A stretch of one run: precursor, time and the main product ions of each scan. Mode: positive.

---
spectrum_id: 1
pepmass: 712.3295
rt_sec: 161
msms:
- [116.0681, 29]
- [129.0997, 18]
- [173.0887, 14]
- [204.1197, 15]
- [286.1373, 100]
- [405.1970, 16]
- [426.7197, 14]
- [465.1165, 15]
- [617.6248, 15]
- [636.1898, 15]

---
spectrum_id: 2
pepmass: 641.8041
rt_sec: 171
msms:
- [171.1088, 29]
- [295.1034, 16]
- [325.2348, 17]
- [471.7168, 70]
- [472.2211, 35]
- [500.2472, 15]
- [556.7494, 100]
- [557.2619, 22]
- [557.7567, 24]
- [567.7408, 15]

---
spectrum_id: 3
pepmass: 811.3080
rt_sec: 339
msms:
- [104.0474, 6]
- [219.9602, 6]
- [301.0998, 6]
- [409.1661, 6]
- [425.1347, 100]
- [425.1949, 11]
- [426.1354, 32]
- [427.1335, 15]
- [574.9067, 10]
- [685.2469, 6]

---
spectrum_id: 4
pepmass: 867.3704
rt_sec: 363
msms:
- [104.1041, 15]
- [134.0135, 13]
- [437.1233, 14]
- [453.1667, 100]
- [454.1696, 53]
- [455.1650, 20]
- [580.3005, 14]
- [658.9135, 15]
- [730.4128, 12]
- [782.7104, 16]

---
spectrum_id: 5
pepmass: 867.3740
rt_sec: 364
msms:
- [101.0998, 5]
- [307.0376, 5]
- [365.2920, 4]
- [453.1647, 100]
- [453.2512, 5]
- [453.9527, 5]
- [454.1706, 43]
- [455.1672, 16]
- [456.2172, 5]
- [605.5472, 5]

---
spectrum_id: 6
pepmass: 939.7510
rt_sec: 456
msms:
- [126.0643, 8]
- [339.2140, 10]
- [341.2040, 9]
- [343.2218, 8]
- [345.2357, 21]
- [357.2342, 17]
- [375.2371, 19]
- [639.4838, 100]
- [640.4872, 43]
- [641.4839, 19]

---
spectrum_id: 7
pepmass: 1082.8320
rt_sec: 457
msms:
- [421.3010, 7]
- [533.3736, 8]
- [723.5057, 9]
- [780.5518, 29]
- [781.5462, 16]
- [782.5667, 100]
- [783.5671, 63]
- [784.5763, 25]
- [785.5717, 11]
- [809.5715, 9]

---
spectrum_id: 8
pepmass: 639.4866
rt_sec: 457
msms:
- [184.0705, 100]
- [185.0742, 15]
- [193.1164, 14]
- [287.1635, 14]
- [339.2121, 20]
- [345.2337, 38]
- [357.2312, 50]
- [358.2325, 19]
- [375.2436, 16]
- [639.4840, 18]

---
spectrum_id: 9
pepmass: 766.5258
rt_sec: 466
msms:
- [184.0700, 100]
- [185.0734, 51]
- [186.0773, 26]
- [341.3004, 32]
- [343.2168, 26]
- [410.1910, 24]
- [507.4048, 29]
- [589.4772, 29]
- [607.4885, 21]
- [627.5423, 31]

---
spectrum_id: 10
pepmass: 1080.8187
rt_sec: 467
msms:
- [483.2334, 5]
- [576.6434, 6]
- [723.4952, 7]
- [724.4877, 10]
- [780.5473, 29]
- [780.7000, 6]
- [781.5459, 23]
- [782.5662, 100]
- [783.5710, 31]
- [784.5781, 12]

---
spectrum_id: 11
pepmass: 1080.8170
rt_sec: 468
msms:
- [231.0894, 7]
- [326.8909, 8]
- [343.2167, 8]
- [723.4893, 10]
- [756.5469, 11]
- [780.5496, 35]
- [781.5507, 15]
- [782.5679, 100]
- [783.5727, 53]
- [784.5845, 17]

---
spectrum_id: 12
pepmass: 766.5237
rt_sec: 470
msms:
- [184.0696, 100]
- [185.0753, 23]
- [186.0788, 16]
- [467.3786, 15]
- [589.4861, 26]
- [590.5052, 11]
- [625.5104, 11]
- [627.5348, 25]
- [628.5403, 9]
- [629.5456, 12]

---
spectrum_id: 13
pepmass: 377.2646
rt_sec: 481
msms:
- [131.0384, 36]
- [134.0641, 38]
- [140.0660, 37]
- [182.0806, 100]
- [195.0898, 69]
- [202.0407, 45]
- [304.1844, 42]
- [307.2222, 44]
- [320.1962, 36]
- [374.2867, 36]

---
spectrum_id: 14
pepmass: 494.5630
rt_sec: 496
msms:
- [104.1079, 15]
- [184.0781, 14]
- [251.0430, 31]
- [307.1054, 100]
- [307.1447, 15]
- [308.1046, 17]
- [308.1663, 16]
- [363.1682, 95]
- [364.1688, 22]
- [494.5683, 52]

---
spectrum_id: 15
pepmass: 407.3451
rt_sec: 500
msms:
- [86.0968, 14]
- [125.0041, 14]
- [133.0946, 14]
- [184.0695, 100]
- [185.0732, 22]
- [203.1500, 13]
- [231.1734, 14]
- [263.1210, 13]
- [264.2662, 26]
- [308.2266, 14]

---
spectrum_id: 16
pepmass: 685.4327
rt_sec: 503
msms:
- [111.0264, 7]
- [146.9813, 6]
- [169.9177, 6]
- [204.0864, 6]
- [353.2639, 100]
- [354.2664, 24]
- [355.2751, 12]
- [547.4727, 10]
- [608.3942, 6]
- [685.4329, 28]

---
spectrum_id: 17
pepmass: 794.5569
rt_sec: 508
msms:
- [184.0713, 100]
- [185.0748, 23]
- [186.0791, 15]
- [535.4406, 15]
- [536.4466, 31]
- [618.5116, 24]
- [635.5157, 17]
- [636.5215, 17]
- [653.5428, 18]
- [658.4459, 21]

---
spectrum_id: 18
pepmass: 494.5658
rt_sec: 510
msms:
- [89.0590, 19]
- [98.0667, 19]
- [133.0854, 19]
- [140.0637, 20]
- [155.0154, 19]
- [184.0717, 27]
- [185.1016, 16]
- [243.1455, 23]
- [270.3152, 16]
- [494.5620, 100]

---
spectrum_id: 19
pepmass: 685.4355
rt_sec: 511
msms:
- [170.9875, 9]
- [184.0712, 26]
- [227.0871, 8]
- [252.2622, 9]
- [356.0354, 8]
- [369.8542, 8]
- [379.2928, 8]
- [547.4677, 10]
- [547.5240, 9]
- [685.4359, 100]

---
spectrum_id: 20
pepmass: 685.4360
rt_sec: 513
msms:
- [184.0719, 35]
- [184.2103, 8]
- [325.2082, 14]
- [326.2145, 12]
- [330.1602, 9]
- [496.2664, 13]
- [547.4668, 14]
- [573.0117, 8]
- [608.3953, 8]
- [685.4327, 100]

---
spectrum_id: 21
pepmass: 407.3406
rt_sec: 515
msms:
- [83.0819, 5]
- [97.0240, 5]
- [98.9802, 8]
- [182.0802, 13]
- [184.0721, 13]
- [195.0899, 9]
- [206.1900, 6]
- [210.1250, 6]
- [276.1971, 6]
- [407.3404, 100]

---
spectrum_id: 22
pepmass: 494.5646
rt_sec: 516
msms:
- [140.0658, 28]
- [271.8795, 11]
- [277.2222, 12]
- [305.1593, 13]
- [307.1057, 15]
- [363.1635, 12]
- [364.2364, 12]
- [441.2348, 12]
- [454.3380, 11]
- [494.5634, 100]

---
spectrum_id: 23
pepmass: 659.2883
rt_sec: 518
msms:
- [197.1986, 13]
- [202.1057, 13]
- [232.1324, 12]
- [264.2637, 23]
- [306.2091, 12]
- [439.2025, 12]
- [495.2621, 27]
- [551.3288, 15]
- [583.2437, 21]
- [659.2921, 100]

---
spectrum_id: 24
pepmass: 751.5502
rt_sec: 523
msms:
- [93.0648, 13]
- [121.9029, 11]
- [184.0708, 100]
- [185.0728, 22]
- [228.2477, 12]
- [551.5220, 13]
- [577.5262, 12]
- [578.5125, 15]
- [709.1760, 11]
- [748.5962, 12]

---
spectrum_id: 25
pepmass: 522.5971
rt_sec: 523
msms:
- [155.0079, 13]
- [173.1282, 14]
- [206.1130, 12]
- [285.2867, 15]
- [397.2897, 13]
- [409.1529, 12]
- [419.1736, 13]
- [433.2913, 13]
- [519.4149, 16]
- [522.5966, 100]

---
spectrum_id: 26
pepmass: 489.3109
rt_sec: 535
msms:
- [120.0814, 6]
- [123.0337, 7]
- [125.0662, 7]
- [149.0567, 8]
- [211.9877, 7]
- [229.0924, 6]
- [311.1615, 6]
- [324.1353, 6]
- [363.1711, 9]
- [489.3099, 100]

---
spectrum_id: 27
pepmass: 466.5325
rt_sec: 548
msms:
- [133.0210, 11]
- [144.1036, 11]
- [149.0444, 11]
- [151.0485, 11]
- [194.9937, 12]
- [268.2922, 13]
- [313.1949, 12]
- [328.2386, 12]
- [380.1933, 14]
- [466.5304, 100]

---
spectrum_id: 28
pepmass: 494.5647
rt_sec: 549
msms:
- [149.0202, 8]
- [183.0946, 9]
- [268.2923, 9]
- [343.2670, 8]
- [347.0118, 8]
- [448.3576, 8]
- [453.2537, 8]
- [454.3251, 9]
- [492.5531, 8]
- [494.5651, 100]

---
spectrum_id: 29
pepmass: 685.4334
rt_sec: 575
msms:
- [125.1370, 11]
- [227.1269, 11]
- [339.2883, 23]
- [497.2583, 11]
- [533.4217, 10]
- [553.3287, 14]
- [608.3922, 10]
- [609.3959, 10]
- [682.5022, 10]
- [685.4329, 100]

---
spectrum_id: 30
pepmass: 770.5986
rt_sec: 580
msms:
- [120.9632, 8]
- [146.9803, 10]
- [184.0709, 100]
- [186.0783, 7]
- [313.2728, 10]
- [342.3063, 8]
- [626.5193, 11]
- [627.5342, 14]
- [629.5448, 17]
- [711.5342, 11]

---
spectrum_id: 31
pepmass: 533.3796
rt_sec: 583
msms:
- [96.0884, 12]
- [206.0759, 14]
- [211.0510, 14]
- [270.1615, 12]
- [284.2863, 13]
- [362.1944, 12]
- [376.2869, 14]
- [490.3676, 13]
- [530.5471, 18]
- [533.3788, 100]

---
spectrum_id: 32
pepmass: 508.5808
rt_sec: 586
msms:
- [149.0155, 7]
- [153.1277, 7]
- [199.2053, 7]
- [239.1570, 7]
- [256.2632, 9]
- [266.2809, 8]
- [282.3113, 11]
- [492.5482, 8]
- [506.5655, 7]
- [508.5794, 100]

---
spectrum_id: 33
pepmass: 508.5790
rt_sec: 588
msms:
- [214.0419, 13]
- [254.2879, 13]
- [256.2686, 11]
- [270.3186, 10]
- [282.3196, 12]
- [284.2030, 11]
- [284.3237, 10]
- [419.2426, 10]
- [492.5526, 11]
- [508.5802, 100]

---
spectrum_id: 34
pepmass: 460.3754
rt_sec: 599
msms:
- [154.0836, 10]
- [190.0676, 11]
- [239.9631, 12]
- [318.2710, 8]
- [418.1729, 10]
- [418.3232, 45]
- [419.3315, 23]
- [432.6500, 10]
- [457.3430, 14]
- [460.3735, 100]

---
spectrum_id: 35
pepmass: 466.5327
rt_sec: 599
msms:
- [153.1153, 9]
- [158.0770, 9]
- [242.2863, 9]
- [266.2829, 13]
- [270.3281, 8]
- [276.3127, 8]
- [312.2960, 14]
- [427.2831, 8]
- [464.4231, 12]
- [466.5337, 100]

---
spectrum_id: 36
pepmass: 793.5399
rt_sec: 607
msms:
- [146.9798, 26]
- [184.0709, 100]
- [185.0759, 30]
- [589.5738, 23]
- [605.5405, 20]
- [613.4829, 20]
- [651.5334, 19]
- [653.5454, 19]
- [666.4792, 16]
- [725.5510, 20]

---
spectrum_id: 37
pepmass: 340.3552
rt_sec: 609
msms:
- [60.0157, 11]
- [88.0716, 20]
- [184.0695, 18]
- [199.2246, 8]
- [237.1135, 9]
- [285.2963, 10]
- [296.2756, 8]
- [297.1556, 8]
- [338.1773, 10]
- [340.3546, 100]

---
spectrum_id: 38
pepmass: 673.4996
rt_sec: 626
msms:
- [166.0891, 13]
- [227.1917, 13]
- [232.1262, 13]
- [253.1910, 13]
- [339.2826, 15]
- [577.5211, 17]
- [585.4497, 14]
- [585.5496, 14]
- [671.4810, 18]
- [673.5017, 100]

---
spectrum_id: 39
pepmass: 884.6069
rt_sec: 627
msms:
- [157.1213, 15]
- [257.2180, 13]
- [283.0140, 26]
- [283.9922, 13]
- [605.6256, 13]
- [660.5985, 15]
- [732.3214, 13]
- [756.5438, 17]
- [882.6474, 14]
- [884.6125, 100]

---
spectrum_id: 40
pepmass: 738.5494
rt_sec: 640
msms:
- [101.0680, 6]
- [164.0068, 9]
- [170.8785, 6]
- [184.0711, 29]
- [185.0680, 8]
- [313.2662, 9]
- [577.5078, 5]
- [599.5078, 10]
- [737.0099, 6]
- [738.5480, 100]

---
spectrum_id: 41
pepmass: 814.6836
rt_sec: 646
msms:
- [97.0753, 10]
- [184.0719, 100]
- [185.0727, 13]
- [211.1990, 11]
- [252.2675, 18]
- [264.2665, 17]
- [339.2800, 13]
- [616.5999, 14]
- [617.6129, 13]
- [636.6240, 15]

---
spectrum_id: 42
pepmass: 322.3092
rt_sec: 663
msms:
- [99.0611, 16]
- [99.0750, 13]
- [110.0563, 29]
- [181.1841, 11]
- [199.1235, 12]
- [212.2277, 11]
- [227.1284, 13]
- [277.1389, 11]
- [283.7972, 11]
- [322.3076, 100]

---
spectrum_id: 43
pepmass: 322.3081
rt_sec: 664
msms:
- [97.0486, 36]
- [98.0548, 26]
- [111.0664, 17]
- [132.0758, 14]
- [199.0930, 13]
- [234.1264, 16]
- [251.1612, 12]
- [279.1850, 13]
- [320.1616, 11]
- [322.3095, 100]

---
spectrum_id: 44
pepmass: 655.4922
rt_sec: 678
msms:
- [245.0656, 14]
- [251.2440, 15]
- [299.3129, 17]
- [335.2606, 23]
- [339.2897, 27]
- [479.8227, 14]
- [588.5470, 26]
- [590.4727, 19]
- [640.6481, 15]
- [655.4932, 100]

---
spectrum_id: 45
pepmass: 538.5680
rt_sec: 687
msms:
- [80.9447, 15]
- [282.2757, 100]
- [283.2778, 53]
- [284.2904, 19]
- [299.3064, 14]
- [418.3671, 15]
- [493.5919, 13]
- [494.5315, 17]
- [536.5759, 35]
- [536.6041, 24]

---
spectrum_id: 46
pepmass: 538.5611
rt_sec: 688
msms:
- [242.2836, 17]
- [254.2712, 15]
- [281.2855, 16]
- [282.2784, 100]
- [283.2785, 18]
- [347.0220, 14]
- [482.5144, 16]
- [499.2924, 15]
- [536.5736, 24]
- [536.6089, 27]

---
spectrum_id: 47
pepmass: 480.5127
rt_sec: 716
msms:
- [216.2611, 6]
- [221.1145, 6]
- [227.7676, 7]
- [228.2298, 13]
- [254.2804, 7]
- [282.3221, 14]
- [284.2804, 7]
- [440.3128, 8]
- [464.5229, 9]
- [480.5122, 100]

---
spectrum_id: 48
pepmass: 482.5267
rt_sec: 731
msms:
- [228.2312, 22]
- [240.2707, 13]
- [251.0537, 15]
- [270.3127, 19]
- [271.1192, 14]
- [354.3673, 15]
- [480.5098, 68]
- [480.5465, 100]
- [480.6566, 13]
- [482.5226, 88]

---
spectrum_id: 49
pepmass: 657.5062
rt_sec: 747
msms:
- [97.0089, 12]
- [122.0901, 13]
- [200.9750, 12]
- [213.9819, 12]
- [283.0930, 12]
- [339.3063, 17]
- [341.2976, 12]
- [587.3303, 14]
- [613.4466, 12]
- [657.5042, 100]

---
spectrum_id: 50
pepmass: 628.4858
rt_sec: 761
msms:
- [201.1427, 14]
- [326.2532, 14]
- [370.3121, 15]
- [552.5717, 15]
- [559.7841, 14]
- [560.3184, 13]
- [560.5013, 100]
- [560.6290, 14]
- [561.4992, 62]
- [562.5029, 28]

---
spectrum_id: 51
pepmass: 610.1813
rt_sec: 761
msms:
- [149.0415, 35]
- [167.0494, 25]
- [221.0837, 37]
- [222.0955, 17]
- [239.0974, 30]
- [285.0054, 34]
- [299.0589, 38]
- [300.0570, 20]
- [355.0674, 100]
- [356.0670, 24]

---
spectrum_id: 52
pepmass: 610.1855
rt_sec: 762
msms:
- [149.0429, 25]
- [221.0810, 33]
- [239.0918, 46]
- [240.0952, 22]
- [267.0001, 20]
- [285.0084, 42]
- [286.0113, 23]
- [299.0598, 43]
- [355.0692, 100]
- [356.0719, 20]

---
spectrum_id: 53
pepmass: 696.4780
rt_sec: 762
msms:
- [252.8948, 8]
- [352.2507, 8]
- [514.5062, 8]
- [560.5016, 100]
- [561.5073, 26]
- [562.5012, 10]
- [562.5375, 8]
- [692.6323, 7]
- [692.6951, 8]
- [694.6397, 14]

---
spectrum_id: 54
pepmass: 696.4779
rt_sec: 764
msms:
- [105.0032, 8]
- [307.7086, 8]
- [374.2237, 8]
- [556.4337, 8]
- [560.5024, 100]
- [561.5049, 47]
- [634.5063, 8]
- [653.5887, 8]
- [693.6272, 8]
- [694.6412, 10]

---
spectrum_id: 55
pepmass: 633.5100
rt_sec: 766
msms:
- [81.0652, 16]
- [226.9503, 33]
- [262.2458, 14]
- [264.2700, 22]
- [359.6885, 15]
- [561.5027, 19]
- [562.4990, 25]
- [630.6041, 18]
- [631.5616, 16]
- [633.5065, 100]

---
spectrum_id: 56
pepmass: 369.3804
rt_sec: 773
msms:
- [104.0067, 10]
- [147.0105, 21]
- [148.0826, 10]
- [167.1001, 11]
- [204.1086, 14]
- [227.0868, 10]
- [230.1368, 11]
- [268.2631, 10]
- [324.3254, 100]
- [369.3761, 10]

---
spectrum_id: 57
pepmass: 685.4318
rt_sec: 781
msms:
- [230.9793, 6]
- [237.2205, 7]
- [439.2056, 7]
- [560.4912, 14]
- [609.4213, 7]
- [619.5340, 9]
- [620.5309, 8]
- [624.5205, 6]
- [683.5184, 6]
- [685.4332, 100]

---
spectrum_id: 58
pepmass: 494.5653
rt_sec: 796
msms:
- [128.8790, 6]
- [184.0697, 6]
- [184.8883, 6]
- [242.2800, 5]
- [255.9130, 6]
- [268.1174, 6]
- [334.1439, 7]
- [345.3559, 7]
- [420.1968, 6]
- [494.5674, 100]

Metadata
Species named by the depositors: Homo sapiens
MS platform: maXis
Preparation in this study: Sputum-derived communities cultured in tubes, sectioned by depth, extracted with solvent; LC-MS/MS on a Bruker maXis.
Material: sputum culture section
Data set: 3D WinCF Tubes
Keywords: cystic fibrosis
